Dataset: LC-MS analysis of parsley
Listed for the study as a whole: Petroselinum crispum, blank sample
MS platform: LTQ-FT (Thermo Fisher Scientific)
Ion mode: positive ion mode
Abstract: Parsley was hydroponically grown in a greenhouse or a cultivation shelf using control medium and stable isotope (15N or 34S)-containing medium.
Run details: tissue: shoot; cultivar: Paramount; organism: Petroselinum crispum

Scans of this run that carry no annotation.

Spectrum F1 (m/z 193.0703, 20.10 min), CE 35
129.017 : 11, 147.045 : 100, 156.940 : 54, 162.982 : 10, 164.193 : 5, 165.029 : 12, 174.917 : 33

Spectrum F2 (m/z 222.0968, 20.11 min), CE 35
124.122 : 12, 151.993 : 100, 162.994 : 15, 176.094 : 14, 178.055 : 13, 180.932 : 18, 192.170 : 9, 193.874 : 12, 204.034 : 89, 204.960 : 45

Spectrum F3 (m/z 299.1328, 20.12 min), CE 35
100.961 : 13, 130.873 : 5, 136.975 : 9, 239.134 : 8, 253.139 : 5, 257.020 : 5, 271.269 : 7, 281.197 : 75, 283.078 : 100, 296.989 : 5

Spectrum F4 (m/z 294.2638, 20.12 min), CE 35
249.057 : 100, 276.034 : 9, 277.064 : 7

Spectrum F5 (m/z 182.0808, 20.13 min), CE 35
136.005 : 25, 164.959 : 100

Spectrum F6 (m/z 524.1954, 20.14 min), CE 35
166.095 : 6, 182.159 : 100, 182.970 : 22, 184.022 : 28, 273.936 : 5, 364.067 : 11, 365.305 : 15, 397.430 : 7, 428.096 : 9, 465.932 : 5

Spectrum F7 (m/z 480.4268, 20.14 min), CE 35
165.030 : 18, 182.098 : 100

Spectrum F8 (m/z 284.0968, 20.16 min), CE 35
94.910 : 11, 104.914 : 26, 126.956 : 10, 151.951 : 15, 238.120 : 13, 248.195 : 26, 248.992 : 100, 265.237 : 24, 266.061 : 46, 269.991 : 23

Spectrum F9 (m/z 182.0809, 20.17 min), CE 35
136.007 : 25, 164.913 : 100

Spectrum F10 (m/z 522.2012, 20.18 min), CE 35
182.147 : 12, 324.925 : 100, 342.160 : 32, 342.852 : 72, 388.275 : 8, 393.226 : 16, 486.057 : 15, 489.872 : 7, 504.233 : 37, 504.952 : 12

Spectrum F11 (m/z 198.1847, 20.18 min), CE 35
68.991 : 44, 80.972 : 40, 82.942 : 73, 95.017 : 44, 96.941 : 94, 106.966 : 54, 110.988 : 39, 121.042 : 44, 163.091 : 35, 180.077 : 100

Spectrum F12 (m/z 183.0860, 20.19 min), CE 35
85.924 : 34, 105.958 : 9, 135.968 : 14, 138.164 : 30, 141.865 : 12, 143.041 : 20, 148.032 : 21, 156.105 : 15, 165.954 : 83, 167.057 : 100

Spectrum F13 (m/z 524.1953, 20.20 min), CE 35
165.019 : 15, 181.994 : 100, 344.084 : 5

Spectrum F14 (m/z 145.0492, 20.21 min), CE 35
98.960 : 27, 126.904 : 100

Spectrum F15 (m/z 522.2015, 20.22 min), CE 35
324.372 : 6, 325.013 : 97, 340.791 : 9, 342.214 : 35, 342.945 : 100, 475.472 : 6, 499.577 : 10, 502.860 : 7, 503.995 : 43, 504.830 : 21

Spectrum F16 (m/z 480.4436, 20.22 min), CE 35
146.986 : 5, 165.022 : 16, 182.068 : 100

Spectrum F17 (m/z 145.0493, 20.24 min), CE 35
98.885 : 27, 126.913 : 100

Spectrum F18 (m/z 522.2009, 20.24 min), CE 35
165.039 : 20, 182.019 : 100

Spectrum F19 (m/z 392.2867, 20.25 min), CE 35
148.956 : 100, 149.991 : 41, 167.071 : 8, 168.032 : 14, 181.980 : 19, 279.074 : 20, 279.990 : 22, 331.997 : 7, 346.835 : 5, 374.179 : 15

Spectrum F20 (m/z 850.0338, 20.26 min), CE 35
688.113 : 100

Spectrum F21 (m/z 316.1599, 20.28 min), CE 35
101.048 : 5, 136.879 : 37, 154.185 : 5, 253.096 : 11, 269.998 : 10, 271.004 : 17, 272.212 : 7, 275.050 : 10, 298.053 : 49, 298.963 : 100

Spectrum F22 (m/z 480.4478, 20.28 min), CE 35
165.053 : 20, 182.093 : 100

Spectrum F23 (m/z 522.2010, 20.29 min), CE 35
325.240 : 18, 326.042 : 28, 343.801 : 100, 348.915 : 19, 352.974 : 11, 360.980 : 17, 369.704 : 11, 487.936 : 11, 493.021 : 12, 506.062 : 36

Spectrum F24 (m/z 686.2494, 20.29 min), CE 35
288.689 : 5, 324.992 : 100, 343.000 : 13, 344.294 : 8, 431.134 : 5, 519.375 : 6, 522.860 : 4, 523.805 : 81

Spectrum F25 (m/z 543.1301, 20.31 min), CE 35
363.193 : 5, 381.176 : 100

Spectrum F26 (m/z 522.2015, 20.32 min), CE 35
325.077 : 19, 326.058 : 73, 342.140 : 28, 342.854 : 40, 343.867 : 46, 351.754 : 14, 400.071 : 20, 419.225 : 16, 505.016 : 100, 505.927 : 29

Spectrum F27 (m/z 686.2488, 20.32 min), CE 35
271.027 : 14, 325.141 : 31, 342.022 : 9, 342.974 : 32, 344.039 : 10, 357.363 : 6, 430.791 : 12, 523.484 : 22, 524.129 : 100, 667.975 : 5

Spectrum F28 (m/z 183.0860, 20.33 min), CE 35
85.972 : 14, 106.011 : 7, 135.988 : 12, 138.067 : 20, 141.944 : 14, 142.958 : 16, 147.966 : 21, 156.092 : 18, 166.025 : 75, 167.051 : 100

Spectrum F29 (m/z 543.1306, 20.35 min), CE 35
381.096 : 100

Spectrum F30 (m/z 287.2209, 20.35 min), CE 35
124.009 : 43, 125.022 : 44, 162.891 : 16, 174.913 : 18, 203.075 : 100, 224.918 : 41, 241.037 : 22, 245.901 : 21, 269.009 : 98, 278.029 : 19

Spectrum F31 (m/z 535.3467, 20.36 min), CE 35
267.125 : 6, 281.021 : 50, 443.429 : 5, 519.297 : 100

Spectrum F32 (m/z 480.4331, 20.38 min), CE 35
136.061 : 4, 165.025 : 17, 182.023 : 100, 462.487 : 4

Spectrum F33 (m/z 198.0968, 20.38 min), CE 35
68.902 : 41, 82.930 : 92, 93.020 : 43, 94.995 : 49, 96.878 : 93, 106.987 : 48, 111.016 : 34, 121.015 : 52, 162.905 : 38, 179.989 : 100

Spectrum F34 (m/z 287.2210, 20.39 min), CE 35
124.023 : 20, 125.014 : 21, 175.001 : 10, 199.183 : 12, 202.950 : 100, 224.959 : 26, 227.096 : 10, 241.079 : 18, 246.034 : 17, 269.011 : 66

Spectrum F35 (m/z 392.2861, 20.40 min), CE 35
148.879 : 100, 149.975 : 53, 166.944 : 11, 167.953 : 8, 182.078 : 7, 210.942 : 6, 278.979 : 11, 279.936 : 20, 345.843 : 13, 374.043 : 9

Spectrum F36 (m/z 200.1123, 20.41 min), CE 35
97.914 : 8, 122.069 : 9, 138.102 : 6, 153.975 : 23, 157.981 : 11, 158.968 : 23, 164.027 : 23, 172.010 : 16, 181.968 : 100, 183.070 : 64

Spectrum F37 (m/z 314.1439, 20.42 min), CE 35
98.967 : 13, 116.982 : 100, 277.959 : 9, 278.873 : 47, 286.311 : 6, 296.000 : 18, 296.753 : 13

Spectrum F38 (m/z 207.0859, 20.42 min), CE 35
88.971 : 21, 128.955 : 17, 132.932 : 45, 145.068 : 30, 146.992 : 14, 151.040 : 100, 177.094 : 7, 179.081 : 7, 188.986 : 82, 190.925 : 9

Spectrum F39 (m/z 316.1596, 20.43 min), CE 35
119.115 : 9, 136.853 : 60, 270.056 : 4, 272.164 : 4, 280.074 : 4, 297.949 : 37, 298.824 : 100

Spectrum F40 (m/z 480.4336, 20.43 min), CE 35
165.082 : 19, 181.984 : 100

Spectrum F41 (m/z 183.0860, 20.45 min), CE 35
128.901 : 9, 136.980 : 7, 141.879 : 13, 146.927 : 54, 164.923 : 100, 166.002 : 32

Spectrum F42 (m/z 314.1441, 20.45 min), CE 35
98.883 : 16, 116.974 : 100, 277.695 : 9, 278.846 : 41, 286.307 : 4, 296.156 : 24, 296.961 : 16

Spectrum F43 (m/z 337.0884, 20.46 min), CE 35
165.151 : 13, 174.102 : 14, 175.063 : 51, 236.870 : 15, 272.246 : 16, 290.914 : 23, 306.811 : 14, 309.269 : 13, 318.331 : 14, 319.040 : 100

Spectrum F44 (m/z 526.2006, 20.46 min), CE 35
181.985 : 100, 183.010 : 54, 184.096 : 20, 275.111 : 24, 345.144 : 15, 349.989 : 13, 365.271 : 20, 428.240 : 16, 482.198 : 17, 508.052 : 26

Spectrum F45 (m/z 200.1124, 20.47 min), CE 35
83.880 : 11, 97.935 : 12, 121.965 : 16, 136.002 : 12, 152.000 : 11, 153.895 : 14, 158.951 : 12, 164.191 : 21, 181.969 : 100, 183.067 : 65

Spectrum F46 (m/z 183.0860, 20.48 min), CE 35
129.002 : 10, 137.100 : 8, 141.910 : 16, 147.052 : 55, 164.986 : 100, 165.949 : 30

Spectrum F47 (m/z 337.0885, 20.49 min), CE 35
174.065 : 33, 175.180 : 82, 233.094 : 18, 247.150 : 24, 291.142 : 46, 302.140 : 53, 307.064 : 32, 309.322 : 20, 319.191 : 100, 320.165 : 19

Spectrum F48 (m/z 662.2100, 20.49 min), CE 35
259.045 : 9, 287.096 : 62, 303.199 : 14, 304.952 : 61, 322.992 : 22, 414.974 : 12, 451.058 : 28, 461.061 : 11, 478.305 : 34, 479.131 : 100

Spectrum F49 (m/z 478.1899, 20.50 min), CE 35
165.053 : 13, 182.040 : 100, 460.193 : 5

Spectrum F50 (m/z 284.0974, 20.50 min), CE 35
104.988 : 9, 152.084 : 4, 231.041 : 16, 247.146 : 9, 248.266 : 25, 249.048 : 100, 266.145 : 27, 266.864 : 5, 269.922 : 5

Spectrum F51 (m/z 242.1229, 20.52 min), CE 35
110.016 : 6, 182.220 : 10, 183.122 : 20, 188.951 : 6, 195.993 : 42, 196.953 : 13, 206.829 : 17, 214.225 : 10, 224.085 : 100, 224.969 : 24

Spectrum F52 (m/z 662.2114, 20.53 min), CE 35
259.040 : 21, 269.114 : 16, 286.984 : 54, 304.919 : 65, 322.669 : 40, 388.819 : 17, 478.409 : 44, 479.093 : 100, 496.524 : 17, 626.752 : 11

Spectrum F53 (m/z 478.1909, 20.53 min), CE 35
136.026 : 5, 165.093 : 14, 182.100 : 100, 459.813 : 6

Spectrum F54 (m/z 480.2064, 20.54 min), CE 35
164.942 : 20, 166.124 : 16, 181.951 : 100, 182.997 : 84, 352.146 : 7, 463.290 : 6

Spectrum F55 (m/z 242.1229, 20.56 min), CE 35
156.069 : 15, 182.136 : 13, 183.022 : 35, 196.086 : 43, 197.031 : 12, 201.047 : 9, 206.214 : 8, 206.960 : 10, 223.947 : 100, 224.902 : 21

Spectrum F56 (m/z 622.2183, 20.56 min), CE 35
255.070 : 31, 265.023 : 25, 322.916 : 81, 396.734 : 22, 418.659 : 16, 453.508 : 9, 454.679 : 100, 550.440 : 8, 586.058 : 26, 586.902 : 19

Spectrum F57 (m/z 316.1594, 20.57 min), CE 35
136.946 : 82, 137.931 : 100, 236.075 : 36, 257.244 : 31, 271.181 : 52, 275.808 : 20, 289.249 : 16, 298.757 : 73, 300.104 : 49, 308.090 : 37

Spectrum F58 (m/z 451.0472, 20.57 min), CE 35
165.056 : 11, 181.928 : 100, 183.041 : 11, 245.053 : 29, 318.201 : 15, 319.082 : 5, 353.086 : 30, 361.048 : 8, 391.066 : 74, 433.189 : 37

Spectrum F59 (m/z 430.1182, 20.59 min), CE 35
376.025 : 6, 376.909 : 12, 394.292 : 18, 394.915 : 38, 412.363 : 24, 413.020 : 100

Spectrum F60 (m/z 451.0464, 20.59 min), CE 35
151.926 : 12, 165.118 : 10, 182.112 : 67, 183.144 : 11, 245.032 : 21, 318.121 : 10, 353.175 : 17, 360.877 : 14, 390.980 : 100, 433.092 : 32

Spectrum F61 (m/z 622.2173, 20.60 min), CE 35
255.082 : 30, 264.958 : 29, 322.278 : 15, 322.968 : 100, 396.729 : 18, 418.835 : 13, 453.922 : 27, 454.702 : 60, 586.139 : 14, 586.839 : 36

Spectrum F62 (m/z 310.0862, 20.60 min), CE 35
163.999 : 24, 180.974 : 100, 234.989 : 14, 292.086 : 6

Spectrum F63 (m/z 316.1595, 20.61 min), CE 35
136.979 : 29, 137.957 : 13, 155.042 : 17, 171.013 : 24, 186.236 : 16, 250.160 : 15, 271.024 : 24, 273.173 : 13, 299.071 : 100, 299.936 : 45

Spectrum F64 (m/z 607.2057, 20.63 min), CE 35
230.835 : 27, 263.156 : 28, 323.029 : 30, 325.164 : 81, 343.008 : 27, 456.753 : 31, 459.000 : 42, 474.662 : 100, 588.609 : 60, 589.337 : 31

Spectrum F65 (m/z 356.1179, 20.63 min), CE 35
177.031 : 44, 227.174 : 12, 246.171 : 5, 314.297 : 6, 327.803 : 4, 338.168 : 51, 338.906 : 100

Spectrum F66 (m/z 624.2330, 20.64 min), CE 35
182.134 : 14, 285.124 : 14, 324.070 : 9, 325.240 : 12, 362.181 : 25, 461.659 : 10, 474.934 : 23, 490.848 : 7, 606.041 : 52, 606.759 : 100

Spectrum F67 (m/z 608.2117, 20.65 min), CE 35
284.796 : 17, 399.163 : 33, 411.008 : 21, 418.167 : 14, 457.354 : 34, 458.144 : 20, 478.827 : 13, 518.404 : 12, 519.889 : 26, 590.069 : 100

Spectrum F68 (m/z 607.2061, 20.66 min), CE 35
284.802 : 100, 322.776 : 61, 324.886 : 73, 342.722 : 50, 353.334 : 23, 383.931 : 55, 418.700 : 32, 457.066 : 39, 474.530 : 82, 589.051 : 90

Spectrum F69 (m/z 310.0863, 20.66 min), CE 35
163.938 : 28, 164.933 : 23, 180.996 : 95, 181.983 : 100, 235.024 : 7, 236.025 : 26, 293.078 : 13, 294.087 : 5

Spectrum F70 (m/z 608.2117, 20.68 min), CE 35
310.057 : 32, 323.075 : 40, 344.057 : 44, 378.395 : 35, 450.066 : 42, 474.846 : 90, 546.284 : 92, 548.353 : 36, 572.115 : 37, 590.238 : 100

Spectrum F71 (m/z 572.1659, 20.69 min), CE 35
180.968 : 10, 258.184 : 5, 310.110 : 100, 358.302 : 13, 364.213 : 17, 410.072 : 12, 438.936 : 4, 528.143 : 6, 536.169 : 4, 553.724 : 16

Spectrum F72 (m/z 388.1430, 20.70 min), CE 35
135.021 : 24, 151.974 : 100, 180.098 : 6, 181.929 : 9, 226.014 : 15, 334.137 : 10, 352.195 : 18, 367.882 : 5, 370.239 : 35, 371.344 : 10

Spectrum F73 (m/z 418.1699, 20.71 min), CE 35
136.007 : 7, 164.974 : 16, 182.082 : 100, 286.219 : 5

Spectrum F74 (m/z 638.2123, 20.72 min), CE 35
245.052 : 6, 255.163 : 17, 299.063 : 52, 322.662 : 44, 338.096 : 9, 418.695 : 7, 454.815 : 13, 602.936 : 9, 619.013 : 5, 620.522 : 100

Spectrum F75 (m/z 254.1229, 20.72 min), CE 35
124.021 : 18, 125.021 : 18, 147.994 : 15, 176.094 : 17, 208.084 : 71, 210.115 : 62, 218.903 : 18, 226.098 : 16, 236.006 : 89, 236.844 : 100

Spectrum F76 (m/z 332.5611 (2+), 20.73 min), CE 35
122.989 : 85, 136.040 : 5, 170.045 : 5, 314.105 : 16, 315.130 : 5, 524.014 : 44, 542.055 : 100

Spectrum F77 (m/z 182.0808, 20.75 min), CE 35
135.996 : 24, 164.946 : 100

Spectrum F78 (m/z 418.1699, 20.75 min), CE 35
136.017 : 6, 164.985 : 17, 182.117 : 100

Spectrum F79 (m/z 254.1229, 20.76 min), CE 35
153.136 : 18, 176.167 : 8, 205.972 : 16, 208.085 : 36, 210.129 : 62, 218.103 : 14, 219.072 : 11, 225.993 : 10, 236.143 : 100, 236.993 : 64

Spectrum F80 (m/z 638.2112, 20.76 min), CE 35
298.150 : 43, 304.929 : 40, 322.728 : 59, 436.332 : 63, 470.478 : 65, 486.410 : 34, 488.538 : 100, 602.570 : 60, 620.346 : 70, 620.972 : 95

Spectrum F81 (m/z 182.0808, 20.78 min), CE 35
136.020 : 25, 164.965 : 100

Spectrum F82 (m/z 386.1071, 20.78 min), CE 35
136.106 : 7, 164.994 : 11, 182.038 : 100

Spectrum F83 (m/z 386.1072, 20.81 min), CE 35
136.034 : 6, 164.977 : 15, 182.042 : 100

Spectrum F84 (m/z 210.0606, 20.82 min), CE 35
174.923 : 5, 192.835 : 100

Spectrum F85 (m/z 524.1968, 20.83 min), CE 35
165.005 : 13, 182.018 : 100

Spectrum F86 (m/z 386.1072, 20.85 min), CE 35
135.912 : 9, 137.055 : 5, 164.966 : 13, 166.068 : 16, 182.039 : 98, 183.067 : 100, 205.936 : 5, 369.178 : 9

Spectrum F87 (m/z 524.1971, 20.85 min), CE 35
165.062 : 14, 182.066 : 100

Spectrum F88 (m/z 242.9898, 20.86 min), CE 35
85.075 : 7, 182.030 : 5, 183.065 : 6, 195.996 : 12, 196.987 : 14, 201.989 : 100, 206.906 : 5, 224.058 : 29, 225.097 : 34, 226.145 : 13

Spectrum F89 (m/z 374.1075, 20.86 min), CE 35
165.079 : 15, 182.070 : 100, 193.991 : 13, 204.116 : 10, 212.142 : 56, 245.167 : 11, 320.987 : 13, 328.057 : 13, 345.878 : 7, 356.287 : 30

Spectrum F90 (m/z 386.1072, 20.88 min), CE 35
135.931 : 5, 137.039 : 7, 164.943 : 12, 166.036 : 11, 182.028 : 81, 182.989 : 100, 369.060 : 7

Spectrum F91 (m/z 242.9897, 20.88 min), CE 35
183.081 : 4, 196.021 : 7, 197.046 : 13, 201.938 : 100, 219.804 : 7, 224.012 : 19, 225.052 : 13

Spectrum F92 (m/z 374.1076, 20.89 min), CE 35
165.029 : 35, 181.980 : 100, 194.110 : 12, 203.794 : 8, 212.059 : 57, 245.001 : 7, 258.223 : 8, 310.975 : 8, 312.055 : 10, 355.822 : 20

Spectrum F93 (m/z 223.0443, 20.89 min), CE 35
113.961 : 7, 152.151 : 5, 169.995 : 7, 186.946 : 24, 187.939 : 86, 195.112 : 9, 204.996 : 26, 205.797 : 17, 207.092 : 100, 208.899 : 15

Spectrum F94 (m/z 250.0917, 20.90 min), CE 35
85.939 : 6, 115.008 : 8, 135.903 : 16, 173.921 : 14, 180.081 : 12, 185.993 : 9, 204.016 : 18, 232.097 : 100, 233.113 : 9, 241.015 : 9

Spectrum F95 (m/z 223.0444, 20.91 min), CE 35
113.059 : 4, 113.986 : 7, 162.960 : 6, 169.995 : 6, 177.006 : 5, 195.034 : 9, 205.077 : 17, 205.819 : 15, 207.089 : 100, 208.896 : 7

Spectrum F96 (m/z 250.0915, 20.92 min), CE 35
136.024 : 17, 170.061 : 11, 173.031 : 12, 174.034 : 10, 175.920 : 15, 180.031 : 18, 185.781 : 12, 203.964 : 20, 222.239 : 8, 232.145 : 100

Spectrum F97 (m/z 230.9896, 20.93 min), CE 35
110.898 : 48, 140.124 : 16, 141.989 : 20, 143.067 : 29, 152.834 : 16, 170.976 : 23, 184.222 : 21, 212.023 : 80, 213.055 : 100, 214.035 : 17

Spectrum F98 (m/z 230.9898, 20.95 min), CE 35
110.889 : 48, 140.017 : 19, 141.999 : 26, 143.035 : 27, 171.069 : 35, 184.045 : 34, 185.100 : 24, 212.084 : 100, 213.155 : 91, 214.138 : 23

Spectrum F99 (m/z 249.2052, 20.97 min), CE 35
100.899 : 6, 114.927 : 33, 116.917 : 11, 173.123 : 100, 174.967 : 9, 193.042 : 6, 203.046 : 7, 206.976 : 4, 220.892 : 5, 230.968 : 31

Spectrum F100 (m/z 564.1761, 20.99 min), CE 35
168.101 : 75, 181.898 : 75, 281.156 : 87, 390.044 : 68, 414.035 : 39, 435.135 : 100, 443.864 : 32, 475.963 : 47, 528.080 : 51, 545.862 : 65
